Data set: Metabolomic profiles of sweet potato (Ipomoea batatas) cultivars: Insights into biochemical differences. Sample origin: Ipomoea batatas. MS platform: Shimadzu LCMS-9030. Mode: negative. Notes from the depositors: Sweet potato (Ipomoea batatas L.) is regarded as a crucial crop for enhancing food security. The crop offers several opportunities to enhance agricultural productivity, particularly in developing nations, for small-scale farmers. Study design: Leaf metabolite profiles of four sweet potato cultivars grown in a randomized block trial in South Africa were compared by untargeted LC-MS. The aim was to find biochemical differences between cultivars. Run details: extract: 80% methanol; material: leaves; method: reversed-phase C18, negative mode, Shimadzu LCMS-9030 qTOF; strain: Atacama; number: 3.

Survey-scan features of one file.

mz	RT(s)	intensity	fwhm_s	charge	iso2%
957.5367	396	2.5e3	8	1	-
578.0945	396	1.9e3	3	-	-
562.4282	396	1.6e3	7	-	-
562.9835	396	1.5e3	8	-	-
556.7420	396	1.4e3	3	-	-
551.8504	396	1.3e3	2	-	-
561.0357	397	3.2e3	7	-	-
560.2251	397	2.7e3	2	-	-
560.7537	397	2.5e3	7	-	-
501.1451	397	1.7e3	15	-	-
561.8457	397	1.7e3	6	-	-
253.0929	397	1.5e3	7	-	-
550.8782	397	1.4e3	5	-	-
577.8229	397	1.3e3	2	-	-
593.9546	397	1.1e3	3	-	-
577.6451	397	1.0e3	3	-	-
603.3393	397	1.6e3	8	-	-
550.7993	397	1.5e3	5	-	-
551.0248	397	1.4e3	7	3	-
578.0218	397	1.3e3	1	-	-
562.4997	397	1.3e3	7	-	-
563.0136	397	1.1e3	6	-	-
594.3508	397	1.1e3	6	-	-
561.4272	397	1.0e3	9	-	-
561.3684	397	9.6e2	5	-	-
608.2302	397	1.8e3	9	-	-
556.2704	397	1.3e3	4	-	-
593.3481	397	1.2e3	3	-	-
550.9606	397	1.2e3	7	-	-
550.2242	397	1.2e3	3	-	-
559.6936	397	3.7e3	6	2	-
559.7247	397	2.6e3	6	3	-
560.6424	397	2.5e3	5	3	-
560.5569	397	2.3e3	6	3	-
562.0381	397	2.2e3	5	2	-
561.9768	397	2.0e3	7	-	-
549.9206	397	1.9e3	3	-	-
561.8968	397	1.8e3	9	-	-
560.6125	397	1.6e3	3	-	-
550.8486	397	1.5e3	4	-	-
556.5940	397	1.4e3	3	-	-
549.9629	397	1.4e3	2	-	-
557.2500	397	1.1e3	2	-	-
562.8800	397	1.0e3	5	-	-
559.9287	397	4.3e3	5	-	-
559.9517	397	4.1e3	1	-	-
559.8745	397	4.1e3	4	-	-
559.9826	397	4.0e3	5	-	-
560.1658	397	3.8e3	6	-	-
560.9508	397	3.4e3	5	2	-
560.9216	397	3.3e3	6	1	-
560.0840	397	3.2e3	7	2	-
560.1390	397	3.1e3	2	3	-
562.4631	397	1.6e3	12	-	-
578.3600	397	1.5e3	2	-	-
577.6798	397	1.4e3	2	-	-
758.3016	397	1.1e3	5	2	-
839.5001	397	1.1e3	6	-	-
563.0751	397	1.0e3	7	-	-
559.1019	397	1.0e3	3	-	-
551.4070	397	9.8e2	6	-	-
353.2008	398	4.4e3	8	1	-
559.6570	398	4.0e3	4	-	-
561.1071	398	2.5e3	6	1	40
560.5289	398	2.3e3	6	-	-
627.3004	398	2.2e3	7	-	-
561.4835	398	1.7e3	7	3	-
552.4084	398	1.6e3	3	-	-
577.9762	398	1.5e3	2	-	-
551.8369	398	1.4e3	2	-	-
450.2635	398	1.4e3	6	-	-
595.2334	398	1.3e3	1	-	-
494.1369	398	1.1e3	8	-	-
550.6821	398	1.1e3	3	-	-
559.7815	398	3.7e3	5	2	-
561.0052	398	3.5e3	6	1	-
560.2476	398	3.3e3	6	1	-
561.0694	398	2.7e3	8	3	-
130.9438	398	1.9e3	9	-	-
249.1497	398	1.5e3	6	-	-
562.3955	398	1.4e3	8	-	-
561.8739	398	1.3e3	7	-	-
551.9843	398	1.2e3	3	-	-
550.9923	398	1.1e3	7	-	-
550.4007	398	1.0e3	2	-	-
559.6215	398	4.2e3	4	-	-
560.8100	398	2.6e3	8	3	-
551.3645	398	2.2e3	2	-	-
562.9513	398	1.5e3	6	2	-
549.7352	398	1.1e3	2	-	-
561.5825	398	1.1e3	6	-	-
934.5342	398	1.0e3	2	-	-
550.3642	398	1.0e3	5	-	-
625.2991	398	2.8e3	7	-	-
561.2254	398	1.7e3	3	1	-
593.1646	398	1.5e3	1	-	-
555.8625	398	1.2e3	2	-	-
550.1758	398	1.0e3	4	-	-
570.2818	399	2.0e3	6	-	-
562.0685	399	1.7e3	6	-	-
560.6681	399	1.7e3	5	2	-
549.8029	399	1.7e3	3	-	-
561.4281	399	1.5e3	2	-	-
550.9341	399	1.5e3	4	2	-
511.2095	399	1.1e3	7	-	-
654.2368	399	1.1e3	15	-	-
551.0616	399	1.0e3	7	-	-
560.0314	399	4.3e3	6	-	-
277.1502	399	3.3e3	2	-	-
612.2257	399	2.7e3	15	-	-
613.2924	399	2.2e3	7	-	-
567.1969	399	1.7e3	6	1	-
560.1112	399	3.5e3	6	-	-
863.4503	399	2.0e3	7	1	-
420.2245	399	1.5e3	8	-	-
561.7809	399	1.2e3	5	-	-
551.1256	399	9.8e2	5	-	-
557.2813	399	9.8e2	3	-	-
555.2740	400	2.7e3	16	-	-
560.8715	400	2.6e3	8	3	-
631.2444	400	1.9e3	8	-	-
557.1661	400	1.5e3	3	-	-
577.7712	400	1.4e3	1	-	-
551.8461	400	1.4e3	2	-	-
507.2974	400	2.5e3	5	-	-
561.9463	400	1.7e3	7	-	-
561.5181	400	1.3e3	7	-	-
550.9080	400	1.3e3	6	-	-
559.5287	400	1.0e3	1	-	-
628.3038	400	9.6e2	7	-	-
791.3702	400	3.7e3	5	-	-
776.3577	400	1.5e3	4	-	-
562.9121	400	1.4e3	5	-	-
635.2452	400	1.4e3	6	-	-
550.9298	400	1.4e3	3	-	-
577.3124	400	1.4e3	5	-	-
611.2385	400	1.2e3	12	-	-
397.1361	401	1.3e3	7	-	-
434.2312	401	1.2e3	7	-	-
325.2178	401	1.2e3	7	-	-
775.3533	401	3.5e3	5	-	-
759.3591	401	1.7e3	4	-	-
551.1804	401	1.3e3	5	-	-
716.3558	401	2.9e3	5	-	-
479.2428	401	2.3e3	9	1	-
807.5285	401	2.2e3	3	1	-
773.3727	401	2.1e3	4	1	-
792.3728	401	1.6e3	5	-	-
556.6200	401	1.2e3	2	-	-
697.3661	401	1.8e3	4	1	-
632.2470	401	1.0e3	8	-	-
828.4880	401	1.5e3	4	1	-
515.2002	401	1.3e3	13	-	-
550.4102	401	1.1e3	1	-	-
559.9707	401	1.0e3	3	-	-
565.3213	402	1.7e3	6	-	-
610.2370	402	1.2e3	7	-	-
549.9683	402	1.2e3	2	-	-
543.2559	402	1.1e3	4	-	-
698.2911	402	1.1e3	4	-	-
551.9536	402	1.0e3	2	-	-
614.2871	402	4.0e3	6	1	-
293.2125	402	2.2e3	6	1	-
795.3130	402	1.7e3	6	-	-
313.1673	402	1.6e3	10	-	-
489.1802	402	1.0e3	5	-	-
952.5004	402	1.5e3	7	-	-
961.5347	402	1.3e3	5	1	-
679.3828	402	9.6e2	5	-	-
577.1635	402	1.9e3	3	-	-
809.3289	402	1.7e3	7	1	-
990.5939	402	1.6e3	3	1	-
620.2743	402	1.0e3	10	-	-
312.1723	403	3.9e3	11	-	-
542.2518	403	3.4e3	6	-	-
634.2468	403	2.4e3	7	-	-
560.0218	403	1.1e3	2	-	-
535.3134	403	2.6e3	6	1	-
577.3331	403	1.7e3	6	-	-
560.2570	403	1.1e3	1	-	-
908.5088	403	2.5e3	6	-	-
579.0977	403	1.4e3	2	3	-
695.3424	403	1.2e3	8	-	-
580.7204	403	1.1e3	4	-	-
993.5977	404	2.8e3	4	1	-
580.0644	404	1.8e3	1	-	-
531.1465	404	1.8e3	13	-	-
596.0920	404	1.3e3	3	-	-
595.2026	404	3.1e3	2	-	-
596.3696	404	1.2e3	1	-	-
596.1283	404	1.6e3	4	-	-
580.0967	404	1.3e3	2	-	-
629.2288	404	1.2e3	5	-	-
578.2102	404	1.0e3	4	-	-
580.1383	404	2.5e3	5	1	-
597.9811	404	1.4e3	7	-	-
909.5119	404	1.2e3	6	-	-
620.1941	404	1.0e3	7	1	-
397.2271	404	2.6e3	6	-	-
580.0368	404	1.1e3	2	-	-
